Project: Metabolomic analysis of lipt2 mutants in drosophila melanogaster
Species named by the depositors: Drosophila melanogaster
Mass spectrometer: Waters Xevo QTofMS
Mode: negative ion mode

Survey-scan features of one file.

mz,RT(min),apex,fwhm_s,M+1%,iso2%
116.971,6.48,4.8e0,5,-,-
299.008,6.51,8.4e0,7,-,-
203.986,6.51,3.0e0,5,-,-
70.949,6.51,2.0e0,15,-,-
223.018,6.52,5.1e0,9,-,-
91.002,6.54,6.1e0,5,-,-
218.006,6.55,1.2e1,8,-,-
201.028,6.55,7.9e0,8,-,-
284.992,6.55,5.1e0,11,-,-
102.957,6.57,5.1e0,6,-,-
87.049,6.57,5.1e0,6,-,-
60.014,6.58,7.1e0,5,-,-
70.949,6.58,2.0e0,15,-,-
168.838,6.62,4.1e0,6,-,-
128.008,6.64,6.1e0,6,-,-
143.028,6.67,1.3e1,13,-,-
242.968,6.71,1.5e1,6,-,-
101.057,6.71,2.0e0,10,-,-
161.080,6.73,4.1e0,4,-,-
243.969,6.74,4.1e0,7,-,-
60.017,6.78,1.0e1,11,-,-
142.022,6.81,1.3e1,5,-,-
189.975,6.82,3.0e0,6,-,-
103.042,6.82,2.0e0,4,-,-
125.041,6.83,4.1e0,8,-,-
111.015,6.83,3.0e0,6,-,-
102.954,6.87,5.1e0,8,-,-
129.091,6.90,1.6e1,8,-,-
143.035,6.90,1.2e1,7,-,-
218.012,6.92,1.3e1,4,-,-
134.876,6.92,2.0e0,6,-,-
240.967,6.95,1.0e1,8,-,-
284.990,6.95,5.1e0,11,-,-
99.046,6.95,5.1e0,8,-,-
120.038,6.96,3.0e0,6,-,-
114.051,6.96,3.0e0,6,-,-
91.007,6.96,3.0e0,6,-,-
89.025,6.97,8.1e0,7,-,-
128.961,7.00,9.1e0,9,-,-
173.081,7.00,9.1e0,12,-,-
201.027,7.00,6.1e0,7,-,-
188.971,7.01,1.2e1,5,-,-
118.923,7.02,3.3e0,6,-,-
284.999,7.03,5.1e0,8,-,-
87.047,7.04,3.0e0,6,-,-
89.020,7.06,4.1e0,4,-,-
170.085,7.06,2.0e0,8,-,-
116.972,7.07,4.1e0,5,-,-
158.988,7.08,1.0e1,6,-,-
299.005,7.10,1.0e1,8,-,-
99.046,7.13,5.1e0,6,-,-
91.003,7.14,4.8e0,8,-,-
157.990,7.16,6.1e0,6,-,-
167.032,7.16,2.0e0,7,-,-
201.023,7.17,9.1e0,6,-,-
173.084,7.18,7.1e0,6,-,-
203.986,7.18,4.1e0,6,-,-
142.017,7.20,1.6e1,15,-,-
60.018,7.20,9.1e0,8,-,-
121.027,7.22,1.1e1,3,-,-
143.067,7.22,3.0e0,8,-,-
242.966,7.23,1.2e1,7,-,-
524.929,7.23,3.0e0,8,-,-
223.028,7.23,3.0e0,5,-,-
284.991,7.25,7.1e0,8,-,-
105.016,7.25,4.1e0,2,-,-
299.012,7.31,6.3e0,4,-,-
188.976,7.32,1.1e1,17,-,-
192.960,7.32,6.1e0,7,-,-
125.046,7.35,5.1e0,6,-,-
218.006,7.37,9.1e0,4,-,-
154.087,7.37,8.1e0,6,-,-
60.016,7.37,8.0e0,16,-,-
175.098,7.38,1.1e1,9,-,-
187.063,7.38,3.0e0,6,-,-
194.989,7.42,4.1e0,6,-,-
91.004,7.43,5.1e0,6,-,-
99.045,7.44,3.0e0,10,-,-
188.974,7.45,1.1e1,6,-,-
175.092,7.46,9.1e0,8,-,-
70.943,7.48,4.1e0,5,-,-
203.977,7.48,3.0e0,5,-,-
144.977,7.49,6.1e0,6,-,-
128.960,7.53,1.2e1,7,-,-
88.041,7.55,3.0e0,6,-,-
142.017,7.56,1.6e1,6,-,-
158.989,7.57,8.1e0,3,-,-
128.006,7.57,5.1e0,4,-,-
170.830,7.57,3.0e0,6,-,-
116.973,7.57,3.0e0,5,-,-
111.081,7.58,1.3e1,5,-,-
175.100,7.59,5.1e0,15,-,-
244.964,7.60,8.1e0,8,-,-
102.953,7.60,5.1e0,5,-,-
203.986,7.60,4.1e0,6,-,-
103.044,7.60,3.0e0,4,-,-
243.958,7.62,2.0e0,7,-,-
465.106,7.63,3.0e0,6,-,-
154.085,7.67,7.1e0,9,-,-
240.972,7.69,1.4e1,17,-,-
